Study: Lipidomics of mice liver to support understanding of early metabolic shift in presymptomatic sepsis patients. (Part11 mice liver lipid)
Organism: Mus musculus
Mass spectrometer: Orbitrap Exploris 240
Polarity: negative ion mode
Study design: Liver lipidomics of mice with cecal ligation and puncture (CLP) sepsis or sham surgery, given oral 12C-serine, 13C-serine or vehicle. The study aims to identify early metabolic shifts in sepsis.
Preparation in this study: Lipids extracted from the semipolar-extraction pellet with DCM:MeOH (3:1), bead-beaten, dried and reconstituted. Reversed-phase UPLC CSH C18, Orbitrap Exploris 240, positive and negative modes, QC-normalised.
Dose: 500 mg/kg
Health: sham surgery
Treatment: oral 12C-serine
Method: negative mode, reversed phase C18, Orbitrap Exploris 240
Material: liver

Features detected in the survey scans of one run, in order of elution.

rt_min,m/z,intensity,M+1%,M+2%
3.26,683.005,2.8e5,59,91
3.26,664.082,2.6e5,66,38
3.26,668.032,2.0e5,-,-
3.26,695.110,1.7e5,47,84
3.26,618.057,1.5e5,64,-
3.26,430.860,1.4e5,-,-
3.26,606.139,1.1e5,-,-
3.27,736.519,1.6e5,-,-
3.27,829.133,1.1e5,-,-
3.28,728.123,1.7e5,46,-
3.28,734.018,1.3e5,60,-
3.28,711.070,9.7e4,58,-
3.29,744.047,1.2e5,-,-
3.31,299.002,3.2e5,8,-
3.31,254.957,1.1e5,-,-
3.31,257.819,1.1e5,-,-
3.31,255.822,9.7e4,-,-
3.32,219.845,3.1e5,-,-
3.32,221.842,2.0e5,-,-
3.32,228.960,1.4e5,-,-
3.32,252.997,1.0e5,-,-
3.34,681.078,1.8e5,41,30
3.35,205.840,1.6e5,-,-
3.35,215.868,1.2e5,-,-
3.36,207.837,1.8e5,-,-
3.38,204.974,1.3e5,-,-
3.41,839.486,9.2e4,-,-
3.42,621.111,4.7e5,52,25
3.43,744.048,2.4e5,52,-
3.43,734.019,1.9e5,52,-
3.43,297.047,8.9e4,-,-
3.44,756.054,1.7e5,74,57
3.44,645.130,1.0e5,65,-
3.45,746.024,6.2e5,68,77
3.45,647.108,6.1e5,52,74
3.45,737.994,5.4e5,46,43
3.45,202.079,5.2e5,10,-
3.45,674.128,4.6e5,54,44
3.45,735.995,4.6e5,64,-
3.45,567.088,3.3e5,45,21
3.45,341.049,3.2e5,-,-
3.45,711.070,1.8e5,63,49
3.45,657.137,1.8e5,49,37
3.45,699.106,1.2e5,49,70
3.45,203.087,1.2e5,-,-
3.45,593.120,9.1e4,59,-
3.49,785.090,1.2e5,64,54
3.49,815.486,1.1e5,56,-
3.52,741.062,2.0e5,59,44
3.52,671.099,1.2e5,55,43
3.52,707.076,9.3e4,64,91
3.56,681.078,5.3e5,56,33
3.61,621.111,3.8e5,49,31
3.70,498.848,9.1e4,-,-
3.71,814.030,3.9e5,-,-
3.72,1456.238,5.6e5,114,-
3.72,844.148,3.2e5,-,-
3.72,869.127,3.2e5,-,-
3.72,868.049,3.2e5,76,97
3.72,845.146,3.1e5,-,-
3.72,844.013,3.0e5,-,-
3.72,772.146,2.6e5,-,-
3.73,201.071,5.5e5,-,-
3.73,822.062,5.2e5,61,27
3.73,812.105,4.7e5,63,55
3.73,203.074,4.3e5,-,-
3.73,815.155,3.7e5,61,64
3.73,763.156,3.6e5,70,-
3.73,995.459,2.9e5,-,-
3.73,502.859,2.8e5,-,-
3.73,841.173,2.8e5,-,-
3.73,845.059,2.6e5,-,-
3.73,1063.447,2.1e5,-,-
3.73,339.200,2.1e5,-,-
3.74,225.025,6.7e5,-,-
3.74,754.177,4.4e5,-,-
3.74,765.154,4.0e5,-,-
3.74,933.490,3.4e5,-,-
3.74,797.166,3.3e5,71,-
3.74,227.495,2.8e5,-,-
3.74,783.097,2.7e5,-,-
3.74,827.062,1.9e5,-,-
3.74,813.194,1.6e5,-,-
3.75,1420.263,6.0e5,127,-
3.75,773.143,5.4e5,66,55
3.75,867.128,4.9e5,63,-
3.75,843.146,4.8e5,-,-
3.75,357.014,4.8e5,-,-
3.75,771.146,4.6e5,-,-
3.75,445.085,2.7e5,-,-
3.75,638.833,2.5e5,-,-
3.76,645.130,5.2e5,64,63
3.77,846.011,3.7e5,80,78
3.77,669.120,3.0e5,-,-
3.77,831.044,3.0e5,74,94
3.77,648.127,2.3e5,31,-
3.77,443.247,1.7e5,-,-
3.77,806.042,1.7e5,-,-
3.77,671.119,1.4e5,-,-
3.78,744.047,5.6e5,63,86
3.78,754.075,3.2e5,61,48
3.78,872.044,1.0e5,-,-
3.79,734.018,2.2e5,55,102
3.80,559.216,1.9e5,-,-
3.80,834.550,9.0e4,46,-
3.82,791.487,1.7e5,39,-
3.84,794.498,9.0e4,37,-
3.87,595.101,4.1e5,56,36
3.87,774.039,1.6e5,64,90
3.87,784.068,1.2e5,-,-
3.88,721.128,1.4e5,69,81
3.89,785.091,1.5e5,69,63
3.89,252.997,1.1e5,-,-
3.90,256.955,7.0e5,-,-
3.90,228.960,1.2e5,-,-
3.90,254.957,9.2e4,-,-
3.91,299.002,3.1e5,-,-
3.91,346.018,1.7e5,14,-
3.91,494.245,1.1e5,22,-
3.92,841.502,3.4e5,55,17
3.92,219.845,3.2e5,-,-
3.92,205.840,1.7e5,-,-
3.92,215.868,1.1e5,-,-
3.94,715.125,3.2e5,66,54
3.94,221.842,2.2e5,-,-
3.94,831.094,2.0e5,75,52
3.97,602.446,1.3e5,38,-
3.98,560.435,1.2e5,31,-
3.99,249.978,1.5e5,-,-
4.00,444.106,3.7e5,21,88
4.00,867.517,1.5e5,64,16
4.00,235.926,1.4e5,-,-
4.00,445.239,1.1e5,-,-
4.00,454.134,9.3e4,-,-
4.01,803.102,3.2e5,73,72
4.01,383.189,3.0e5,-,-
4.01,412.192,2.5e5,30,-
4.01,641.107,2.3e5,54,40
4.01,495.221,2.2e5,28,-
4.01,402.163,1.8e5,32,34
4.01,384.196,1.3e5,22,-
4.01,448.099,1.1e5,23,-
4.01,519.103,1.1e5,55,-
4.01,671.098,9.2e4,50,-
4.02,721.127,5.8e5,63,79
4.02,748.147,3.0e5,58,49
4.02,731.066,2.5e5,-,-
4.02,732.066,2.2e5,-,-
4.02,505.051,1.9e5,40,27
4.02,733.064,1.8e5,42,21
4.02,667.141,1.2e5,63,40
4.02,685.151,1.0e5,61,49
4.04,755.115,6.4e5,61,46
4.04,784.068,1.7e5,57,45
4.04,744.134,1.1e5,60,70
4.05,221.025,3.6e5,-,-
4.05,885.489,2.1e5,59,-
4.05,774.039,2.0e5,66,82
4.05,947.459,1.2e5,70,-
4.07,655.159,2.0e5,61,55
4.08,903.153,9.9e4,78,72
4.09,257.819,1.1e5,-,-
4.10,604.461,7.0e5,33,9
4.10,818.066,3.8e5,69,91
4.10,810.034,3.3e5,55,45
4.10,431.033,1.6e5,31,27
4.10,828.095,1.3e5,73,49
4.10,297.047,1.3e5,23,-
4.10,719.149,1.2e5,-,-
4.10,521.082,1.0e5,54,27
4.11,808.036,2.9e5,62,-
4.11,764.550,2.7e5,44,18
4.11,803.141,1.8e5,45,15
4.13,711.161,2.3e5,49,46
4.13,815.080,9.1e4,70,65
4.14,748.052,4.0e5,54,102
4.14,758.080,2.3e5,61,71
4.14,752.047,1.7e5,46,15
4.14,738.022,1.1e5,53,-
4.16,740.021,1.4e5,58,58
4.18,803.103,1.6e5,71,63
4.23,604.461,1.7e5,-,-
4.25,810.035,1.4e5,55,42
4.28,793.502,1.9e5,56,18
4.29,815.081,1.4e5,66,62
4.32,867.517,2.4e5,55,16
4.32,925.039,1.4e5,-,-
4.32,843.517,1.3e5,39,-
4.34,574.451,5.3e5,38,7
4.34,779.116,9.2e4,72,-
4.35,849.114,9.2e4,80,60
4.36,789.144,2.1e5,63,-
4.36,204.974,1.2e5,-,-
4.36,255.822,1.1e5,-,-
4.37,924.038,1.9e5,-,-
4.38,916.007,5.9e5,60,49
4.38,914.009,4.9e5,62,-
4.38,905.979,1.9e5,70,74
4.38,903.980,1.4e5,54,-
4.38,926.037,1.3e5,78,38
